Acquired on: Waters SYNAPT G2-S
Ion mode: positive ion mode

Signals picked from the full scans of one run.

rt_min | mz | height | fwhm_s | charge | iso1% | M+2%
0.38 | 634.450 | 2.4e3 | 9 | - | - | -
0.38 | 325.273 | 2.3e3 | 10 | - | - | -
0.38 | 590.425 | 2.3e3 | 9 | - | - | -
0.38 | 189.138 | 2.3e3 | 8 | - | - | -
0.38 | 497.234 | 2.3e3 | 5 | - | - | -
0.38 | 109.101 | 2.3e3 | 8 | - | - | -
0.38 | 511.271 | 2.3e3 | 10 | - | - | -
0.38 | 409.345 | 2.3e3 | 9 | - | - | -
0.38 | 678.476 | 2.2e3 | 8 | - | - | -
0.38 | 687.488 | 2.2e3 | 9 | - | - | -
0.38 | 423.219 | 2.1e3 | 6 | - | - | -
0.38 | 455.335 | 2.1e3 | 6 | - | - | -
0.38 | 259.144 | 2.1e3 | 5 | - | - | -
0.38 | 440.813 | 2.1e3 | 8 | - | - | -
0.38 | 332.191 | 2.1e3 | 10 | - | - | -
0.38 | 753.495 | 2.1e3 | 7 | - | - | -
0.38 | 467.245 | 2.1e3 | 9 | - | - | -
0.38 | 458.787 | 1.9e3 | 8 | - | - | -
0.38 | 775.428 | 1.9e3 | 8 | - | - | -
0.38 | 1016.743 | 1.9e3 | 7 | - | - | -
0.38 | 840.290 | 1.9e3 | 10 | - | - | -
0.38 | 511.327 | 1.9e3 | 9 | - | - | -
0.38 | 431.351 | 1.9e3 | 8 | - | - | -
0.38 | 586.413 | 1.9e3 | 9 | - | - | -
0.38 | 920.649 | 1.8e3 | 9 | - | - | -
0.38 | 376.299 | 1.8e3 | 6 | - | - | -
0.38 | 578.339 | 1.8e3 | 9 | - | - | -
0.38 | 724.555 | 1.7e3 | 10 | - | - | -
0.38 | 131.930 | 1.6e3 | 10 | - | - | -
0.38 | 283.263 | 1.5e3 | 7 | - | - | -
0.38 | 753.445 | 1.5e3 | 9 | - | - | -
0.38 | 732.507 | 1.4e3 | 7 | - | - | -
0.38 | 435.198 | 1.4e3 | 11 | - | - | -
0.38 | 304.284 | 1.3e3 | 6 | - | - | -
0.38 | 460.193 | 1.3e3 | 11 | - | - | -
0.40 | 338.341 | 7.4e4 | 9 | 1 | 25 | 4
0.40 | 227.200 | 6.0e4 | 9 | 1 | 17 | -
0.40 | 625.463 | 2.9e4 | 8 | 1 | 41 | 12
0.40 | 669.489 | 2.5e4 | 8 | 1 | 48 | -
0.40 | 269.099 | 2.1e4 | 9 | 1 | 20 | -
0.40 | 437.192 | 2.1e4 | 8 | 1 | 28 | 12
0.40 | 581.437 | 1.9e4 | 9 | 1 | 38 | 12
0.40 | 713.516 | 1.8e4 | 8 | 1 | 59 | 18
0.40 | 313.273 | 1.5e4 | 9 | 1 | 29 | -
0.40 | 757.542 | 1.2e4 | 8 | 1 | 63 | 20
0.40 | 487.323 | 1.2e4 | 7 | 1 | 32 | -
0.40 | 531.349 | 9.5e3 | 7 | 1 | 29 | -
0.40 | 801.567 | 8.5e3 | 8 | 1 | 68 | 28
0.40 | 437.234 | 7.5e3 | 7 | - | - | -
0.40 | 575.376 | 7.4e3 | 7 | 1 | 36 | -
0.40 | 393.209 | 7.4e3 | 7 | - | - | -
0.40 | 349.182 | 7.1e3 | 7 | - | - | -
0.40 | 685.465 | 7.0e3 | 7 | 1 | 45 | -
0.40 | 729.490 | 6.5e3 | 9 | 1 | 51 | -
0.40 | 411.361 | 6.4e3 | 9 | 1 | 31 | -
0.40 | 305.156 | 6.2e3 | 7 | - | - | -
0.40 | 271.263 | 5.9e3 | 7 | - | - | -
0.40 | 397.382 | 5.8e3 | 9 | 1 | 34 | -
0.40 | 619.401 | 5.7e3 | 7 | 1 | 43 | -
0.40 | 553.391 | 5.7e3 | 8 | - | - | -
0.40 | 445.367 | 5.6e3 | 9 | 1 | 32 | -
0.40 | 773.517 | 5.6e3 | 8 | 1 | 58 | -
0.40 | 641.440 | 5.4e3 | 8 | 1 | 54 | -
0.40 | 525.287 | 5.3e3 | 7 | - | - | -
0.40 | 427.356 | 5.2e3 | 9 | 1 | 31 | -
0.40 | 97.969 | 5.0e3 | 10 | - | - | -
0.40 | 399.270 | 4.6e3 | 8 | - | - | -
0.40 | 845.594 | 4.5e3 | 8 | - | - | -
0.40 | 511.382 | 4.5e3 | 7 | 1 | 44 | -
0.40 | 621.417 | 4.3e3 | 7 | - | - | -
0.40 | 323.225 | 4.3e3 | 10 | - | - | -
0.40 | 533.364 | 4.2e3 | 8 | - | - | -
0.40 | 311.294 | 4.1e3 | 11 | - | - | -
0.40 | 635.380 | 3.9e3 | 9 | 1 | 65 | -
0.40 | 817.541 | 3.9e3 | 8 | 1 | 61 | -
0.40 | 613.339 | 3.7e3 | 8 | - | - | -
0.40 | 687.375 | 3.1e3 | 7 | - | - | -
0.40 | 445.311 | 3.0e3 | 9 | - | - | -
0.40 | 643.350 | 3.0e3 | 7 | - | - | -
0.40 | 889.620 | 3.0e3 | 6 | 1 | 60 | -
0.40 | 379.703 | 3.0e3 | 9 | - | - | -
0.40 | 615.419 | 3.0e3 | 7 | - | - | -
0.40 | 250.178 | 2.8e3 | 11 | - | - | -
0.40 | 679.404 | 2.7e3 | 10 | - | - | -
0.40 | 365.156 | 2.5e3 | 6 | - | - | -
0.40 | 555.297 | 2.5e3 | 7 | - | - | -
0.40 | 731.401 | 2.4e3 | 6 | - | - | -
0.40 | 577.132 | 2.3e3 | 9 | - | - | -
0.40 | 861.568 | 2.2e3 | 9 | - | - | -
0.40 | 657.364 | 2.2e3 | 5 | - | - | -
0.40 | 784.488 | 2.1e3 | 6 | - | - | -
0.40 | 303.304 | 2.1e3 | 10 | - | - | -
0.40 | 681.416 | 2.1e3 | 4 | - | - | -
0.40 | 401.286 | 2.0e3 | 9 | - | - | -
0.40 | 723.432 | 1.9e3 | 7 | - | - | -
0.40 | 675.464 | 1.9e3 | 8 | - | - | -
0.40 | 587.413 | 1.8e3 | 5 | - | - | -
0.40 | 226.180 | 1.8e3 | 4 | - | - | -
0.40 | 443.351 | 1.7e3 | 14 | - | - | -
0.40 | 556.454 | 1.7e3 | 8 | - | - | -
